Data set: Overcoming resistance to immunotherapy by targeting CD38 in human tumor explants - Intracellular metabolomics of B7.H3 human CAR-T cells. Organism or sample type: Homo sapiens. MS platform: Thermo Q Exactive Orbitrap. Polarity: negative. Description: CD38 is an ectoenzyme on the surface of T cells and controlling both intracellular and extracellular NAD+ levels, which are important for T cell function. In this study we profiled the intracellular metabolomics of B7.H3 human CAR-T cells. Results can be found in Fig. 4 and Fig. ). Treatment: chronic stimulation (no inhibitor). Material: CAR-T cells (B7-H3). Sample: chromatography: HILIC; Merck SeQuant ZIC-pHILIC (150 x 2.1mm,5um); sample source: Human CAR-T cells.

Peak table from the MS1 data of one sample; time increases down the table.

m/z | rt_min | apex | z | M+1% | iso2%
365.053 | 10.90 | 1.2e6 | 1 | 11 | -
279.072 | 10.90 | 1.2e6 | 1 | 12 | -
313.004 | 10.90 | 8.5e5 | - | - | -
314.965 | 10.90 | 7.6e5 | - | - | -
161.045 | 10.90 | 7.3e5 | - | - | -
280.977 | 10.90 | 6.2e5 | - | - | -
427.036 | 10.90 | 3.9e5 | - | - | -
235.991 | 10.90 | 3.1e5 | - | - | -
321.063 | 10.90 | 3.0e5 | - | - | -
359.119 | 10.90 | 2.9e5 | - | - | -
205.052 | 10.90 | 2.4e5 | - | - | -
221.012 | 10.90 | 2.4e5 | - | - | -
409.099 | 10.90 | 2.3e5 | - | - | -
231.014 | 10.90 | 1.9e5 | - | - | -
367.105 | 10.90 | 1.8e5 | - | - | -
357.959 | 10.90 | 1.7e5 | - | - | -
261.061 | 10.90 | 1.7e5 | - | - | -
397.079 | 10.90 | 1.7e5 | - | - | -
323.062 | 10.92 | 5.4e5 | - | - | -
407.083 | 10.92 | 4.4e5 | - | - | -
106.022 | 10.92 | 4.0e5 | - | - | -
259.045 | 10.92 | 3.3e5 | - | - | -
293.051 | 10.92 | 3.2e5 | - | - | -
125.024 | 10.92 | 3.0e5 | - | - | -
213.051 | 10.92 | 2.9e5 | - | - | -
241.030 | 10.92 | 2.5e5 | - | - | -
312.007 | 10.92 | 2.3e5 | - | - | -
215.019 | 10.92 | 2.2e5 | - | - | -
78.959 | 10.92 | 2.1e5 | - | - | -
379.068 | 10.92 | 2.1e5 | - | - | -
153.019 | 10.92 | 1.9e5 | - | - | -
242.054 | 10.92 | 1.8e5 | - | - | -
527.008 | 10.92 | 1.8e5 | - | - | -
318.046 | 10.92 | 1.7e5 | - | - | -
356.062 | 10.92 | 1.7e5 | - | - | -
170.993 | 10.94 | 9.8e5 | 1 | 10 | -
283.029 | 10.94 | 8.5e5 | - | - | -
358.955 | 10.94 | 8.1e5 | 1 | 13 | -
124.988 | 10.94 | 7.6e5 | - | - | -
361.007 | 10.94 | 6.2e5 | 1 | 14 | -
243.014 | 10.94 | 3.0e5 | - | - | -
264.473 | 10.94 | 2.6e5 | - | - | -
282.033 | 10.94 | 2.4e5 | - | - | -
505.012 | 10.94 | 2.4e5 | - | - | -
436.932 | 10.94 | 2.2e5 | - | - | -
360.011 | 10.94 | 1.9e5 | - | - | -
545.967 | 10.94 | 1.8e5 | - | - | -
335.025 | 10.94 | 1.7e5 | - | - | -
88.988 | 10.96 | 1.1e6 | - | - | -
426.022 | 10.96 | 6.8e5 | - | - | -
140.983 | 10.96 | 4.9e5 | - | - | -
213.040 | 10.96 | 3.1e5 | - | - | -
194.905 | 10.96 | 2.9e5 | - | - | -
445.053 | 10.96 | 2.9e5 | - | - | -
263.040 | 10.96 | 2.6e5 | - | - | -
229.035 | 10.96 | 2.5e5 | - | - | -
558.911 | 10.96 | 2.1e5 | - | - | -
295.054 | 10.96 | 1.7e5 | - | - | -
288.949 | 10.98 | 1.3e6 | - | - | -
461.057 | 10.98 | 4.5e5 | 1 | 23 | -
141.019 | 10.98 | 3.6e5 | - | - | -
233.030 | 10.98 | 3.0e5 | - | - | -
287.953 | 10.98 | 2.7e5 | - | - | -
174.947 | 10.98 | 2.7e5 | - | - | -
195.030 | 10.98 | 2.3e5 | - | - | -
421.062 | 10.98 | 1.8e5 | - | - | -
278.951 | 10.98 | 1.7e5 | - | - | -
185.009 | 11.00 | 1.3e6 | - | - | -
257.030 | 11.00 | 6.6e5 | 1 | 12 | -
210.972 | 11.00 | 6.4e5 | - | - | -
366.927 | 11.00 | 3.2e5 | 1 | 23 | -
431.046 | 11.00 | 3.0e5 | - | - | -
367.052 | 11.02 | 4.0e5 | - | - | -
336.898 | 11.02 | 3.8e5 | 1 | 28 | -
186.004 | 11.02 | 2.6e5 | - | - | -
270.938 | 11.02 | 2.5e5 | - | - | -
266.088 | 11.02 | 2.3e5 | - | - | -
231.051 | 11.02 | 1.7e5 | - | - | -
201.004 | 11.04 | 8.1e5 | 1 | 9 | -
146.993 | 11.04 | 5.4e5 | - | - | -
247.045 | 11.04 | 5.4e5 | - | - | -
307.030 | 11.04 | 3.0e5 | - | - | -
465.088 | 11.04 | 2.6e5 | - | - | -
114.019 | 11.04 | 2.4e5 | - | - | -
298.913 | 11.04 | 2.0e5 | - | - | -
270.025 | 11.04 | 1.9e5 | - | - | -
281.051 | 11.04 | 1.9e5 | - | - | -
380.064 | 11.04 | 1.7e5 | - | - | -
391.088 | 11.04 | 1.7e5 | - | - | -
275.040 | 11.06 | 6.6e5 | 1 | 10 | -
273.025 | 11.06 | 5.0e5 | - | - | -
466.942 | 11.06 | 4.7e5 | 1 | 29 | -
149.009 | 11.06 | 4.6e5 | - | - | -
201.040 | 11.06 | 3.1e5 | - | - | -
276.931 | 11.06 | 3.0e5 | - | - | -
395.063 | 11.06 | 2.4e5 | - | - | -
197.009 | 11.06 | 2.0e5 | - | - | -
249.061 | 11.06 | 2.0e5 | - | - | -
171.030 | 11.06 | 1.8e5 | - | - | -
425.038 | 11.08 | 8.8e5 | - | - | -
477.068 | 11.08 | 4.1e5 | - | - | -
118.014 | 11.08 | 2.5e5 | - | - | -
381.048 | 11.08 | 2.0e5 | - | - | -
406.031 | 11.10 | 6.5e5 | - | - | -
335.157 | 11.10 | 3.4e5 | - | - | -
365.016 | 11.10 | 3.2e5 | - | - | -
183.030 | 11.10 | 2.5e5 | - | - | -
392.015 | 11.12 | 1.1e6 | - | - | -
309.991 | 11.12 | 9.4e5 | - | - | -
244.970 | 11.12 | 2.5e5 | - | - | -
171.139 | 11.12 | 2.0e5 | - | - | -
321.026 | 11.12 | 1.8e5 | - | - | -
135.017 | 11.14 | 2.1e5 | - | - | -
422.998 | 11.16 | 1.1e6 | - | - | -
306.051 | 11.16 | 5.1e5 | - | - | -
421.996 | 11.16 | 3.8e5 | - | - | -
207.006 | 11.16 | 2.6e5 | - | - | -
72.993 | 11.16 | 2.6e5 | - | - | -
444.006 | 11.16 | 1.7e5 | - | - | -
416.039 | 11.17 | 4.9e5 | - | - | -
452.993 | 11.17 | 4.6e5 | - | - | -
105.757 | 11.17 | 4.2e5 | - | - | -
161.026 | 11.17 | 4.1e5 | - | - | -
402.994 | 11.17 | 3.9e5 | - | - | -
710.988 | 11.17 | 2.8e5 | - | - | -
675.010 | 11.17 | 2.2e5 | - | - | -
395.015 | 11.17 | 1.7e5 | - | - | -
279.052 | 11.19 | 1.3e6 | 1 | 9 | -
565.048 | 11.19 | 1.3e6 | 1 | 15 | -
95.980 | 11.19 | 1.2e6 | - | - | -
378.036 | 11.19 | 4.6e5 | - | - | -
667.023 | 11.19 | 4.1e5 | - | - | -
134.047 | 11.19 | 3.5e5 | - | - | -
93.034 | 11.19 | 2.9e5 | - | - | -
349.021 | 11.19 | 2.4e5 | - | - | -
422.786 | 11.19 | 2.2e5 | - | - | -
89.006 | 11.19 | 1.8e5 | - | - | -
76.970 | 11.21 | 1.4e6 | - | - | -
88.988 | 11.21 | 1.4e6 | - | - | -
96.977 | 11.21 | 7.9e5 | - | - | -
350.041 | 11.21 | 7.0e5 | - | - | -
480.982 | 11.21 | 5.5e5 | - | - | -
445.003 | 11.21 | 4.8e5 | - | - | -
474.974 | 11.21 | 4.4e5 | - | - | -
194.996 | 11.21 | 2.8e5 | - | - | -
534.968 | 11.21 | 2.7e5 | - | - | -
172.985 | 11.21 | 2.7e5 | - | - | -
96.985 | 11.21 | 2.3e5 | - | - | -
526.995 | 11.21 | 1.8e5 | - | - | -
228.984 | 11.21 | 1.8e5 | - | - | -
500.999 | 11.21 | 1.7e5 | - | - | -
149.994 | 11.21 | 1.7e5 | - | - | -
135.071 | 11.23 | 3.4e5 | - | - | -
278.056 | 11.23 | 3.3e5 | - | - | -
311.990 | 11.23 | 3.1e5 | - | - | -
135.020 | 11.23 | 3.0e5 | - | - | -
423.252 | 11.23 | 2.4e5 | - | - | -
135.047 | 11.23 | 2.4e5 | - | - | -
312.984 | 11.23 | 2.0e5 | - | - | -
250.978 | 11.23 | 1.8e5 | - | - | -
466.986 | 11.25 | 2.1e5 | - | - | -
233.010 | 11.25 | 2.0e5 | - | - | -
139.975 | 11.25 | 1.9e5 | - | - | -
689.006 | 11.27 | 2.5e5 | - | - | -
363.067 | 11.29 | 6.9e5 | - | - | -
338.072 | 11.29 | 5.6e5 | - | - | -
321.046 | 11.29 | 4.6e5 | - | - | -
392.027 | 11.29 | 2.0e5 | - | - | -
496.955 | 11.31 | 2.2e5 | - | - | -
125.900 | 11.31 | 1.8e5 | - | - | -
492.938 | 11.31 | 1.7e5 | - | - | -
395.027 | 11.33 | 5.9e5 | - | - | -
313.019 | 11.33 | 2.3e5 | - | - | -
394.031 | 11.33 | 1.7e5 | - | - | -
135.025 | 11.35 | 1.1e6 | - | - | -
200.020 | 11.35 | 8.4e5 | 1 | 11 | -
238.007 | 11.35 | 5.6e5 | - | - | -
335.073 | 11.35 | 2.8e5 | - | - | -
221.030 | 11.35 | 2.1e5 | - | - | -
206.988 | 11.39 | 4.1e5 | - | - | -
177.004 | 11.39 | 1.9e5 | - | - | -
259.022 | 11.41 | 5.8e5 | - | - | -
247.045 | 11.41 | 2.5e5 | - | - | -
135.945 | 11.41 | 2.2e5 | - | - | -
510.949 | 11.41 | 2.0e5 | - | - | -
255.014 | 11.41 | 1.9e5 | - | - | -
387.969 | 11.43 | 7.0e5 | - | - | -
179.019 | 11.43 | 2.9e5 | - | - | -
267.035 | 11.45 | 2.5e5 | - | - | -
467.943 | 11.45 | 1.7e5 | - | - | -
310.901 | 11.45 | 1.7e5 | - | - | -
432.091 | 11.47 | 3.8e5 | - | - | -
363.037 | 11.47 | 2.1e5 | - | - | -
249.061 | 11.47 | 2.1e5 | - | - | -
201.051 | 11.49 | 8.9e5 | 1 | 11 | -
316.981 | 11.49 | 8.0e5 | - | - | -
166.054 | 11.49 | 6.6e5 | - | - | -
341.072 | 11.49 | 4.6e5 | - | - | -
293.051 | 11.49 | 4.3e5 | - | - | -
96.977 | 11.51 | 7.3e5 | - | - | -
